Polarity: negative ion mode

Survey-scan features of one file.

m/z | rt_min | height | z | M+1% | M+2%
136.855 | 4.03 | 4.1e0 | - | - | -
352.100 | 4.04 | 3.1e1 | - | - | -
190.928 | 4.06 | 8.2e0 | - | - | -
118.988 | 4.06 | 8.1e0 | - | - | -
747.236 | 4.07 | 2.2e1 | - | - | -
146.933 | 4.08 | 1.2e1 | - | - | -
162.982 | 4.08 | 1.0e1 | - | - | -
206.974 | 4.08 | 1.2e1 | - | - | -
178.975 | 4.08 | 1.0e1 | - | - | -
101.938 | 4.08 | 5.1e0 | - | - | -
134.986 | 4.09 | 1.2e1 | - | - | -
217.864 | 4.09 | 6.1e0 | - | - | -
165.906 | 4.09 | 4.1e0 | - | - | -
174.881 | 4.09 | 4.1e0 | - | - | -
193.049 | 4.10 | 2.9e1 | - | - | -
183.014 | 4.10 | 1.7e1 | - | - | -
642.238 | 4.10 | 5.1e0 | - | - | -
103.922 | 4.13 | 1.5e1 | - | - | -
372.043 | 4.13 | 1.0e1 | - | - | -
399.149 | 4.13 | 9.2e0 | - | - | -
618.140 | 4.13 | 3.0e0 | - | - | -
693.068 | 4.16 | 1.7e1 | - | - | -
429.811 | 4.16 | 3.0e0 | - | - | -
178.971 | 4.19 | 7.1e0 | - | - | -
452.013 | 4.19 | 6.4e0 | - | - | -
102.946 | 4.19 | 2.4e1 | - | - | -
389.124 | 4.19 | 2.0e1 | - | - | -
164.036 | 4.19 | 6.1e0 | - | - | -
808.108 | 4.20 | 4.6e0 | - | - | -
178.980 | 4.21 | 9.3e0 | - | - | -
813.320 | 4.22 | 3.0e1 | - | - | -
173.871 | 4.22 | 9.1e0 | - | - | -
829.315 | 4.23 | 3.3e1 | 1 | 49 | -
591.269 | 4.24 | 2.7e1 | - | - | -
778.262 | 4.24 | 1.1e1 | - | - | -
771.245 | 4.25 | 1.5e1 | - | - | -
173.878 | 4.25 | 7.9e0 | - | - | -
661.136 | 4.26 | 3.3e1 | - | - | -
681.116 | 4.26 | 2.6e1 | - | - | -
691.123 | 4.27 | 2.7e1 | - | - | -
409.093 | 4.27 | 5.1e0 | - | - | -
970.189 | 4.28 | 1.8e1 | - | - | -
335.042 | 4.30 | 3.0e1 | - | - | -
101.023 | 4.30 | 2.1e1 | - | - | -
786.205 | 4.31 | 1.3e1 | - | - | -
492.114 | 4.31 | 8.1e0 | - | - | -
943.303 | 4.32 | 9.1e0 | - | - | -
481.067 | 4.32 | 8.1e0 | - | - | -
944.333 | 4.32 | 3.0e0 | - | - | -
267.088 | 4.33 | 2.3e1 | - | - | -
193.052 | 4.33 | 4.1e0 | - | - | -
436.070 | 4.34 | 2.6e1 | - | - | -
777.247 | 4.36 | 1.7e1 | - | - | -
146.940 | 4.36 | 1.0e1 | - | - | -
740.200 | 4.37 | 1.3e1 | - | - | -
494.083 | 4.38 | 2.9e1 | - | - | -
179.057 | 4.39 | 2.1e1 | - | - | -
161.046 | 4.40 | 9.1e0 | - | - | -
117.929 | 4.40 | 7.1e0 | - | - | -
118.993 | 4.41 | 8.1e0 | - | - | -
572.080 | 4.41 | 7.9e0 | - | - | -
143.031 | 4.41 | 4.1e0 | - | - | -
190.925 | 4.41 | 8.1e0 | - | - | -
183.014 | 4.42 | 1.2e1 | - | - | -
134.986 | 4.42 | 1.1e1 | - | - | -
100.930 | 4.42 | 5.6e0 | - | - | -
514.186 | 4.44 | 9.1e0 | - | - | -
102.949 | 4.45 | 2.5e1 | - | - | -
777.259 | 4.45 | 1.0e1 | - | - | -
330.150 | 4.45 | 7.1e0 | - | - | -
146.941 | 4.46 | 1.2e1 | - | - | -
492.096 | 4.46 | 7.1e0 | - | - | -
103.916 | 4.47 | 1.3e1 | - | - | -
134.866 | 4.47 | 4.4e0 | - | - | -
381.180 | 4.49 | 8.1e0 | - | - | -
580.985 | 4.51 | 9.7e0 | - | - | -
958.126 | 4.52 | 3.5e1 | - | - | -
529.966 | 4.52 | 3.0e1 | - | - | -
548.984 | 4.52 | 1.8e1 | - | - | -
875.165 | 4.52 | 1.5e1 | - | - | -
532.981 | 4.52 | 2.5e1 | - | - | -
544.068 | 4.52 | 2.3e1 | - | - | -
226.879 | 4.52 | 2.3e1 | - | - | -
463.043 | 4.52 | 2.2e1 | - | - | -
183.015 | 4.52 | 2.1e1 | - | - | -
545.045 | 4.52 | 2.0e1 | - | - | -
692.916 | 4.52 | 1.8e1 | - | - | -
575.012 | 4.52 | 1.8e1 | - | - | -
210.904 | 4.52 | 1.3e1 | - | - | -
128.928 | 4.52 | 7.8e0 | - | - | -
332.007 | 4.53 | 2.5e1 | - | - | -
579.968 | 4.53 | 1.1e1 | - | - | -
433.200 | 4.56 | 1.9e1 | - | - | -
134.990 | 4.58 | 1.1e1 | - | - | -
1016.264 | 4.59 | 1.8e1 | - | - | -
115.922 | 4.59 | 1.2e1 | - | - | -
685.074 | 4.60 | 1.8e1 | - | - | -
637.156 | 4.60 | 1.7e1 | - | - | -
681.067 | 4.61 | 3.1e1 | - | - | -
593.156 | 4.61 | 1.5e1 | - | - | -
372.036 | 4.61 | 1.1e1 | - | - | -
1183.275 | 4.61 | 1.1e1 | - | - | -
117.924 | 4.61 | 6.7e0 | - | - | -
764.037 | 4.62 | 1.7e1 | - | - | -
721.258 | 4.62 | 7.6e0 | - | - | -
1306.231 | 4.62 | 7.1e0 | - | - | -
112.985 | 4.62 | 5.9e0 | - | - | -
729.061 | 4.63 | 1.4e1 | - | - | -
907.323 | 4.63 | 1.4e1 | - | - | -
117.929 | 4.64 | 1.0e1 | - | - | -
711.097 | 4.64 | 9.0e0 | - | - | -
591.263 | 4.64 | 7.1e0 | - | - | -
636.265 | 4.65 | 1.9e1 | - | - | -
162.977 | 4.65 | 8.1e0 | - | - | -
618.101 | 4.66 | 3.2e1 | - | - | -
103.921 | 4.66 | 1.4e1 | - | - | -
178.977 | 4.67 | 1.0e1 | - | - | -
593.134 | 4.69 | 6.1e0 | - | - | -
146.941 | 4.69 | 1.1e1 | - | - | -
206.975 | 4.70 | 1.2e1 | - | - | -
359.149 | 4.71 | 2.7e1 | - | - | -
522.197 | 4.71 | 2.0e1 | - | - | -
633.264 | 4.71 | 1.9e1 | - | - | -
102.946 | 4.72 | 2.1e1 | - | - | -
173.872 | 4.72 | 9.1e0 | - | - | -
161.046 | 4.73 | 1.6e1 | - | - | -
112.988 | 4.73 | 5.1e0 | - | - | -
134.866 | 4.73 | 4.7e0 | - | - | -
178.971 | 4.74 | 1.3e1 | - | - | -
824.148 | 4.74 | 1.1e1 | - | - | -
429.211 | 4.74 | 5.3e0 | - | - | -
717.259 | 4.74 | 2.1e1 | - | - | -
178.976 | 4.75 | 9.1e0 | - | - | -
118.990 | 4.76 | 1.1e1 | - | - | -
585.185 | 4.77 | 1.9e1 | - | - | -
717.275 | 4.78 | 2.4e1 | - | - | -
474.145 | 4.78 | 1.3e1 | - | - | -
134.985 | 4.78 | 1.2e1 | - | - | -
117.926 | 4.79 | 8.5e0 | - | - | -
552.020 | 4.79 | 2.2e1 | - | - | -
662.986 | 4.79 | 1.2e1 | - | - | -
937.299 | 4.80 | 3.0e0 | - | - | -
183.018 | 4.81 | 2.3e1 | - | - | -
578.150 | 4.81 | 1.3e1 | - | - | -
534.054 | 4.81 | 9.6e0 | - | - | -
134.990 | 4.81 | 9.5e0 | - | - | -
100.936 | 4.81 | 5.1e0 | - | - | -
593.143 | 4.82 | 4.5e0 | - | - | -
102.948 | 4.83 | 2.1e1 | - | - | -
162.982 | 4.84 | 1.3e1 | - | - | -
117.925 | 4.84 | 6.5e0 | - | - | -
183.012 | 4.85 | 1.4e1 | - | - | -
780.034 | 4.90 | 2.4e1 | - | - | -
509.909 | 4.90 | 1.4e1 | - | - | -
1130.081 | 4.90 | 1.3e1 | - | - | -
802.996 | 4.90 | 1.2e1 | - | - | -
445.108 | 4.90 | 3.6e1 | - | - | -
166.059 | 4.90 | 3.2e1 | - | - | -
1126.064 | 4.90 | 3.1e1 | - | - | -
457.988 | 4.90 | 2.6e1 | - | - | -
479.997 | 4.90 | 2.4e1 | - | - | -
1075.134 | 4.90 | 2.4e1 | - | - | -
485.995 | 4.90 | 2.2e1 | - | - | -
764.060 | 4.90 | 1.9e1 | - | - | -
718.094 | 4.91 | 3.0e1 | - | - | -
338.062 | 4.91 | 2.9e1 | - | - | -
600.927 | 4.91 | 2.2e1 | - | - | -
135.044 | 4.91 | 2.0e1 | - | - | -
695.141 | 4.91 | 2.0e1 | - | - | -
700.120 | 4.91 | 1.8e1 | - | - | -
834.978 | 4.91 | 1.1e1 | - | - | -
178.061 | 4.92 | 3.2e1 | - | - | -
739.054 | 4.92 | 2.4e1 | - | - | -
1071.104 | 4.92 | 2.4e1 | - | - | -
699.112 | 4.92 | 1.8e1 | - | - | -
766.036 | 4.92 | 1.4e1 | - | - | -
1042.213 | 4.93 | 8.1e0 | - | - | -
465.002 | 4.94 | 2.4e1 | - | - | -
467.162 | 4.94 | 1.9e1 | - | - | -
183.015 | 4.96 | 1.7e1 | - | - | -
115.917 | 4.96 | 1.4e1 | - | - | -
719.083 | 4.97 | 1.3e1 | - | - | -
401.116 | 4.98 | 3.4e1 | - | - | -
163.036 | 4.98 | 2.9e1 | - | - | -
207.027 | 4.98 | 1.6e1 | - | - | -
764.045 | 4.98 | 1.1e1 | - | - | -
208.032 | 4.99 | 2.4e1 | - | - | -
307.166 | 4.99 | 2.2e1 | - | - | -
829.299 | 4.99 | 8.1e0 | - | - | -
834.985 | 4.99 | 6.1e0 | - | - | -
143.951 | 5.01 | 3.2e1 | - | - | -
754.052 | 5.01 | 9.1e0 | - | - | -
1124.064 | 5.01 | 6.1e0 | - | - | -
554.909 | 5.01 | 1.5e1 | - | - | -
103.922 | 5.01 | 9.1e0 | - | - | -
496.072 | 5.04 | 2.6e1 | - | - | -
474.137 | 5.04 | 9.1e0 | - | - | -
102.948 | 5.07 | 2.0e1 | - | - | -
146.937 | 5.07 | 1.2e1 | - | - | -
619.099 | 5.07 | 1.1e1 | - | - | -
